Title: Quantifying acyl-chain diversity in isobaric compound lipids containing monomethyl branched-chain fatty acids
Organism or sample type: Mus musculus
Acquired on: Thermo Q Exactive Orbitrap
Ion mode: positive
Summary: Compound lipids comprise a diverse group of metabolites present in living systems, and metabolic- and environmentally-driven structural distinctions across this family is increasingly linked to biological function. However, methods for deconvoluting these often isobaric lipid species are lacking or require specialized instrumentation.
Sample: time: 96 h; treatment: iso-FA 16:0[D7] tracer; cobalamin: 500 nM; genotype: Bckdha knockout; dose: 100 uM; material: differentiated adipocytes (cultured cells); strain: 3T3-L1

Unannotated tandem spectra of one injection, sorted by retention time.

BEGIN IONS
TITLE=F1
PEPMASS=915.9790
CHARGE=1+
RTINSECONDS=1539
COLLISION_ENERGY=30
71.0853 12
88.1119 999
89.1153 17
92.0075 26
92.0144 12
END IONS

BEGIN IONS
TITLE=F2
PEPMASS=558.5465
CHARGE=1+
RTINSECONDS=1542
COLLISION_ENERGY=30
57.0699 450
67.0540 246
71.0853 464
81.0696 433
83.0850 281
88.8619 203
92.0101 168
95.0853 554
96.0918 207
103.0853 170
104.8568 173
110.1071 200
354.7234 263
558.5433 999
END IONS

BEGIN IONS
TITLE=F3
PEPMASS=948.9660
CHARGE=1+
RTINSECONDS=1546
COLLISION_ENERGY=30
85.1011 37
92.0093 23
102.1276 999
103.1309 21
END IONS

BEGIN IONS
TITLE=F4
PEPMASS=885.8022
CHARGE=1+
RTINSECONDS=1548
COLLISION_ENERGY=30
61.5665 206
80.7317 199
84.5510 181
92.0096 999
153.6746 235
778.8903 241
END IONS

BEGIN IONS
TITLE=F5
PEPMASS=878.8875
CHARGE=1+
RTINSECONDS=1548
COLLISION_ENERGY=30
74.0963 999
92.0092 126
113.0852 128
143.9553 137
326.2506 119
END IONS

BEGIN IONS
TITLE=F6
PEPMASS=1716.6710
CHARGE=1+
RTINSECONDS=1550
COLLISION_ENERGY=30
132.2728 24
145.1955 26
157.1152 24
202.0613 31
253.8660 33
450.7302 42
521.1216 41
566.4990 41
584.5646 70
587.5731 68
606.5466 130
867.7419 61
868.7463 59
869.8290 999
870.8294 63
END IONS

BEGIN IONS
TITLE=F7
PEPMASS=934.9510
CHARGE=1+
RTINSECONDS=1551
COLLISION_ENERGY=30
71.0853 13
88.1119 999
END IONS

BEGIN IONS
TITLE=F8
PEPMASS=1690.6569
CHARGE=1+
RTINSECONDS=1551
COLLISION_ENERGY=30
120.9474 49
127.1539 46
148.3997 50
165.4786 49
165.4951 57
272.2366 74
555.3497 85
565.5950 84
581.5493 85
584.5653 134
606.5399 137
607.5464 125
843.8110 578
844.8182 576
869.8284 999
870.8295 956
871.8309 147
1285.8545 111
END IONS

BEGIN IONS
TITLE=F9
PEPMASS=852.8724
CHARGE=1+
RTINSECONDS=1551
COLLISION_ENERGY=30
60.0810 999
68.0516 669
74.0962 848
87.8759 714
92.0067 913
92.0120 989
338.3107 693
409.7174 770
456.1796 821
601.2677 907
636.8029 793
END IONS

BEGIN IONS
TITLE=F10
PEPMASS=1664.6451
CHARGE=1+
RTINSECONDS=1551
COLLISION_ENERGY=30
138.4458 24
186.1940 35
217.6120 31
230.9521 32
245.5459 32
306.3732 39
558.5453 100
559.5485 59
580.5314 147
581.5299 100
587.5731 59
843.8143 999
844.8205 782
875.4283 53
END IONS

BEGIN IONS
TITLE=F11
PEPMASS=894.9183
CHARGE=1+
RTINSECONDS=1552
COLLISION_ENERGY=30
74.0964 999
102.1276 36
END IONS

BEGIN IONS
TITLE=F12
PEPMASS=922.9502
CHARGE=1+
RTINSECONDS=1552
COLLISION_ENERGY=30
74.0964 40
85.1011 31
102.1276 999
103.1305 12
END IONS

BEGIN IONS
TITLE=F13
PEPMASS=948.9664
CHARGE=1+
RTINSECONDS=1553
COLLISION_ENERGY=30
85.1010 36
92.0088 48
102.1276 999
103.1309 18
501.3927 13
899.3448 13
END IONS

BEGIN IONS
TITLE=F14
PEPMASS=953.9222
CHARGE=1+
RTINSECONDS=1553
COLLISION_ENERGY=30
71.0854 25
88.1118 999
92.0099 42
694.9408 11
852.7638 12
END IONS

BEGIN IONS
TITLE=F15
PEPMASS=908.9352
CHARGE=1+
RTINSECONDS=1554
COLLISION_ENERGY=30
67.0540 11
71.0854 19
81.0698 16
85.1011 11
88.1119 999
89.1153 13
92.0077 10
95.0852 17
105.0699 11
119.0854 12
203.1785 17
586.5746 12
587.5831 28
END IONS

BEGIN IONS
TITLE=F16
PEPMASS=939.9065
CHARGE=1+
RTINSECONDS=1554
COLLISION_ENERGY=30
74.0962 999
87.9349 11
92.0104 70
102.0419 12
102.1272 35
563.7609 17
683.7755 17
871.6311 16
END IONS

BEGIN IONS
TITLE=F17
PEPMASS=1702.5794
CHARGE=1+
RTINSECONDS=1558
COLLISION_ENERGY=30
146.6728 24
168.3859 29
202.7560 30
349.3666 34
373.6098 39
558.5462 62
577.5189 61
580.5316 72
584.5589 77
599.5026 123
600.5011 90
606.5452 110
618.3387 50
768.7259 44
862.7805 999
863.7908 833
END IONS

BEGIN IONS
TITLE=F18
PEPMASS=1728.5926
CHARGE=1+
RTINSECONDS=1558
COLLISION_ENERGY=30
140.1656 30
144.7629 33
162.9358 42
169.5358 38
256.7469 45
258.3280 43
277.0016 54
355.7362 62
474.5096 60
585.5599 60
606.5469 213
607.5479 95
739.0297 59
744.5786 66
862.7788 588
863.7852 446
888.8007 999
889.8106 720
END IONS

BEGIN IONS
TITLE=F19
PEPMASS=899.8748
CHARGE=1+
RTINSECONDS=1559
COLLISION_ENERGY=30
92.0070 999
92.0130 597
94.0630 352
221.7827 356
264.2284 335
END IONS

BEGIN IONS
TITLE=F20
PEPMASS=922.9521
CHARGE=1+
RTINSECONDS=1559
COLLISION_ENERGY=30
82.9450 24
85.1010 40
88.1119 28
92.0080 129
92.0145 33
102.1276 999
213.1426 21
304.8928 17
315.3225 19
646.6859 21
698.6754 20
751.9830 23
826.7109 23
END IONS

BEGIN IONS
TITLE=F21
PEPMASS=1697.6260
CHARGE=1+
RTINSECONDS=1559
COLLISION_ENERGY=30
128.2284 63
202.8911 72
244.4714 100
265.2531 106
558.5471 724
559.5488 368
577.5207 999
578.5192 464
584.5598 919
585.5657 454
675.1680 114
954.1356 157
1399.2615 150
1489.1016 147
END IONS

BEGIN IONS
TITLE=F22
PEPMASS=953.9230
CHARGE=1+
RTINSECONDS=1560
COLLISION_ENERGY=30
71.0853 13
88.1119 999
END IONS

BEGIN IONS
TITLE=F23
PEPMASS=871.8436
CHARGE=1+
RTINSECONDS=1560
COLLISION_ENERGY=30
92.0071 999
92.0130 788
153.1988 522
197.2249 409
430.7132 473
438.1220 448
484.2653 461
714.6539 487
END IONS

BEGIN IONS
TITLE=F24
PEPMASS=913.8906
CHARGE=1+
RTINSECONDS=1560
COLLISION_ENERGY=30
74.0962 999
92.0082 11
END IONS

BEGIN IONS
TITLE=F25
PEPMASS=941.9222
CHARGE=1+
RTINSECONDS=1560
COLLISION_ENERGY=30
74.0963 11
85.1010 24
102.1276 999
END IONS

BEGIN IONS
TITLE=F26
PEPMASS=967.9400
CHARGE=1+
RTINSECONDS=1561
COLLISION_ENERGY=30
85.1014 26
92.0066 16
92.0128 27
102.1274 999
154.9763 11
216.0136 12
380.0851 12
467.2098 13
483.0355 15
508.1458 12
574.5372 14
597.9214 14
766.3661 12
END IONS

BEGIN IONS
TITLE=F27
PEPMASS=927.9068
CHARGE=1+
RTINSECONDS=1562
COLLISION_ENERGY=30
71.0853 13
88.1119 999
END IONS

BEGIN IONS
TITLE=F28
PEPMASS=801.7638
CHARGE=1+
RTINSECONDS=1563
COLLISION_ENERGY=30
57.0699 609
92.0107 581
113.8879 610
121.0327 636
144.0263 652
174.1248 749
341.4123 621
400.2615 670
528.4969 927
530.5140 910
556.5352 999
649.4547 720
768.9468 678
782.9332 731
END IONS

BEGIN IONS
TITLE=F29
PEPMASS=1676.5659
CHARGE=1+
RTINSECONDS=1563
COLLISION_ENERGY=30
175.4978 32
344.1574 36
395.9178 38
551.4975 62
558.5458 74
559.5430 60
580.5320 116
581.5347 52
599.5032 103
606.5455 74
607.5478 51
697.0127 41
836.7655 642
837.7669 591
862.7799 999
863.7882 878
1089.4071 48
1398.1486 58
END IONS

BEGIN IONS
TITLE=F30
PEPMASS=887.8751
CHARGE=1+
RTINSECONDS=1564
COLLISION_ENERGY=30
74.0964 999
92.0078 12
END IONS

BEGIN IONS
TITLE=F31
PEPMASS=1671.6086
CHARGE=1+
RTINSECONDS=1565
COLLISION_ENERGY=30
119.0244 49
119.2235 48
120.1463 45
126.2906 46
146.7465 55
189.0262 86
225.1150 78
263.8298 72
551.5025 333
558.5449 999
576.3954 82
577.5162 591
584.5637 469
589.0350 106
615.6739 94
808.8310 100
1086.1384 113
1290.4171 125
END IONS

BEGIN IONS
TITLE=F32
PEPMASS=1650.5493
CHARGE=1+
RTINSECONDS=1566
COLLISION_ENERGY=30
118.7565 11
129.7643 11
138.1021 11
141.4727 12
147.9315 14
198.9198 14
271.7793 18
338.3052 18
405.9910 17
501.4137 21
551.5035 53
558.5471 77
573.4865 52
580.5316 99
737.0322 23
836.7657 999
891.0132 25
1086.1012 25
END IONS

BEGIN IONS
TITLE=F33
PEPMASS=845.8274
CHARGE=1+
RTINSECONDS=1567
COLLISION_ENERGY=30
92.0092 999
310.1632 120
395.9854 108
565.5153 143
END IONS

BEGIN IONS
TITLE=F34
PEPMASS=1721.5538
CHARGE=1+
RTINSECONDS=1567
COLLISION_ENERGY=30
143.4307 92
198.7801 118
357.5235 144
382.4499 131
599.4992 178
603.5306 181
670.7238 177
687.2916 165
836.7490 215
862.7856 778
881.7604 999
907.7772 862
970.0277 204
1032.6057 177
1257.6516 175
1270.1985 200
END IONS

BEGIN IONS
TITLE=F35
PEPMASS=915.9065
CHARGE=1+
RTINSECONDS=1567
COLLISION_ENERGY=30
74.0963 39
85.1011 27
102.1276 999
END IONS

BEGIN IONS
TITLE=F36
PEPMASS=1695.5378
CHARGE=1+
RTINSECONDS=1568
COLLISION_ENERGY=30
147.6787 31
165.5398 38
215.1186 37
356.3393 51
496.4353 48
573.4907 63
577.5137 68
580.5304 60
582.4534 53
599.5023 171
600.5054 99
625.5159 84
695.6518 61
836.7748 456
837.7691 331
881.7593 999
882.7563 937
END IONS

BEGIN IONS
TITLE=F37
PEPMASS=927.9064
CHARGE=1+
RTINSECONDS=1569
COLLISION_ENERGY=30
67.0543 19
71.0853 33
74.0962 21
81.0696 38
83.0854 20
85.1008 23
88.1118 999
91.0541 17
92.0093 13
95.0853 31
109.1014 15
121.1011 16
131.0847 26
579.5261 20
606.5527 21
626.5192 38
654.5464 17
696.0070 15
END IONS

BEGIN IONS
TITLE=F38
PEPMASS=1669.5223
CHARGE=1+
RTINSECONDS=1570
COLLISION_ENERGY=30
132.3927 71
178.0052 71
211.5872 97
214.9906 74
215.2636 90
268.4995 87
317.8054 97
836.7722 491
837.7685 406
848.0745 139
855.7360 999
856.7380 975
1107.8052 162
END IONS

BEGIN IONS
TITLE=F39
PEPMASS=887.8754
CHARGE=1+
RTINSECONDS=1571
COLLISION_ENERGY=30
74.0962 999
92.0091 37
END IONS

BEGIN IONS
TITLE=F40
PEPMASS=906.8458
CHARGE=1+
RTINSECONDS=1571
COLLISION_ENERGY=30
74.0964 999
92.0091 11
END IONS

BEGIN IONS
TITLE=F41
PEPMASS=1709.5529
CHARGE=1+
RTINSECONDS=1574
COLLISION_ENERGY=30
119.3841 66
154.1641 76
239.2356 98
265.2520 147
512.4666 118
527.0093 135
551.5022 253
577.5179 999
578.5190 489
603.5338 290
654.9455 149
680.1659 128
696.3310 134
854.1348 143
END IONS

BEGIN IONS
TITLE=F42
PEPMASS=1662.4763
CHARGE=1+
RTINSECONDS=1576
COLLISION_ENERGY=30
174.2971 34
183.3409 27
196.1884 28
196.8288 28
236.1647 31
239.2378 34
551.5025 141
552.5049 66
573.4874 171
574.4854 75
577.5193 116
578.5215 60
599.5011 179
829.7264 570
830.7277 518
855.7335 999
856.7409 915
END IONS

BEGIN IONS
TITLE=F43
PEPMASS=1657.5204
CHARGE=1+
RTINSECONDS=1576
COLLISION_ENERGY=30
121.0001 20
123.1159 47
150.9764 20
165.6075 22
200.3174 22
239.2364 50
306.0979 26
326.1879 28
356.7689 31
392.9677 34
549.4872 69
551.5004 999
577.5179 594
577.6046 53
579.5325 48
594.9271 34
1468.1459 41
1505.0187 39
END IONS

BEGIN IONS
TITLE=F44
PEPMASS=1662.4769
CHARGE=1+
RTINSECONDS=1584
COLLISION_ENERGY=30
118.5746 102
120.6876 99
150.1337 102
161.5040 109
164.5908 100
462.7664 155
482.7416 160
727.7803 191
829.7241 696
830.7272 602
855.7319 999
856.7371 864
END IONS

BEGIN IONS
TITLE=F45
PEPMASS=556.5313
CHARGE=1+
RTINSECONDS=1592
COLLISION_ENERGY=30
54.0613 197
57.0700 326
67.0543 465
69.0701 463
81.0699 524
83.0857 569
92.0108 322
95.0856 559
96.0914 284
97.1011 291
109.1015 243
121.1011 429
164.0451 235
297.8939 262
355.7712 276
556.5341 999
END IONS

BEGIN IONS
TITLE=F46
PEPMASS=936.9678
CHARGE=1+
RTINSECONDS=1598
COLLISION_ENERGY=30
71.0853 41
81.0693 17
83.9678 15
85.1007 25
88.1119 999
89.1153 19
92.0092 79
95.0849 22
102.1276 41
165.0643 19
203.1802 16
220.0093 20
272.3371 16
356.8336 20
391.6647 19
540.8912 21
END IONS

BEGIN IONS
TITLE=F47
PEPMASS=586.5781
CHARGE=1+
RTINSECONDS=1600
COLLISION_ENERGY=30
51.9256 221
57.0699 630
60.0888 225
71.0853 668
81.0696 442
83.0850 297
85.1007 582
95.0854 872
107.1365 225
109.1010 361
206.0563 251
209.2597 268
524.6149 272
586.5743 999
END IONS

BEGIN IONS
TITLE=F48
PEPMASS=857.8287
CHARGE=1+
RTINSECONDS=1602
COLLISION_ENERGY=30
59.9307 261
81.0693 396
92.0117 779
95.0850 415
109.1006 520
123.1159 336
185.9751 341
348.3478 392
505.1298 387
558.5475 793
577.5143 841
584.5592 999
680.4218 390
END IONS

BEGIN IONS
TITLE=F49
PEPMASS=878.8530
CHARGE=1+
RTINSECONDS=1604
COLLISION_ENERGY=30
65.0158 13
69.0699 14
71.0853 34
74.0959 14
81.0696 18
88.1119 999
92.0067 19
92.0128 32
95.0858 21
109.1010 24
143.9297 15
143.9820 14
276.2771 14
541.0588 14
577.5191 32
579.5305 25
605.5498 20
727.2303 15
END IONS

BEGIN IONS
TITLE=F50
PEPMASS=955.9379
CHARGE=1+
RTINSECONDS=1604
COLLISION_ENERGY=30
71.0854 43
79.0204 14
81.0696 16
88.1119 999
89.0049 20
181.1129 16
203.1789 20
250.9126 17
354.7532 20
END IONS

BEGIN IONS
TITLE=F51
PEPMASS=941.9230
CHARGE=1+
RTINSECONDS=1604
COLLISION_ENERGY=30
74.0962 999
92.0115 79
102.1276 25
237.9192 21
263.2653 21
788.8184 22
END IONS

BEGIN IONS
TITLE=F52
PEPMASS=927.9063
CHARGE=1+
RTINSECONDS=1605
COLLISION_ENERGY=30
88.1116 626
92.0072 999
92.0136 543
96.0806 365
317.8132 492
403.4712 410
554.3196 430
801.2533 477
END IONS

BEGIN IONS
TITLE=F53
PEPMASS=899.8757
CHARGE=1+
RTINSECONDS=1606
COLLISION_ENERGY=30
78.8822 387
88.1119 999
92.0113 628
123.1431 406
230.2048 366
260.8317 441
261.8634 416
297.9455 399
315.0089 416
335.4143 379
414.5017 405
599.8707 424
647.8856 550
662.6263 457
END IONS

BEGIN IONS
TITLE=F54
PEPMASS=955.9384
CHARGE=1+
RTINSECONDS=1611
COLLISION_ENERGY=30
71.0853 49
88.1118 999
91.9093 13
92.0064 30
92.0122 31
97.9615 14
149.1795 15
278.0539 17
306.1791 15
791.7269 16
END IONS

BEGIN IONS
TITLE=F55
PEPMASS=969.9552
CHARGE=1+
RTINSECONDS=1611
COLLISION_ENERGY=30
85.1011 50
92.0092 22
102.1276 999
106.0297 20
113.0470 20
121.1499 20
198.2083 20
332.7555 26
340.3205 26
925.2674 25
END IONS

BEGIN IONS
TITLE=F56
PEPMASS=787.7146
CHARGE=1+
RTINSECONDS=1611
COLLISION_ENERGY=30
71.0855 201
92.0109 485
102.9142 134
127.0837 142
493.3669 134
643.6610 162
787.7084 999
END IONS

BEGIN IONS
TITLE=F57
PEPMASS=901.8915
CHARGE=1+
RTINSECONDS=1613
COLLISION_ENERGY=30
71.8362 255
75.7404 243
88.1121 835
92.0109 999
314.4943 339
END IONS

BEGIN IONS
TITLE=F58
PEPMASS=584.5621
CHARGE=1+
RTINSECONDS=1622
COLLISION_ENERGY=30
57.0701 467
69.0696 479
81.0696 777
92.0108 497
95.0854 868
108.0405 389
135.1176 631
301.3402 499
455.4406 541
524.5222 485
584.5552 999
END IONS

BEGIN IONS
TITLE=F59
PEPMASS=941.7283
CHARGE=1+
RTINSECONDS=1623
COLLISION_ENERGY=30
80.9475 999
92.0096 235
181.8244 228
185.2376 235
321.2126 216
524.8099 232
875.8738 246
883.7526 343
END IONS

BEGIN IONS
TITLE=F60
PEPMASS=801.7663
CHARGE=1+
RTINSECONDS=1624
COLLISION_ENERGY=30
78.0307 321
83.0767 306
83.9923 366
92.0079 999
92.0125 373
122.0822 362
146.8898 373
330.6766 400
346.2805 414
383.0461 549
395.1807 396
775.7444 488
782.8853 394
END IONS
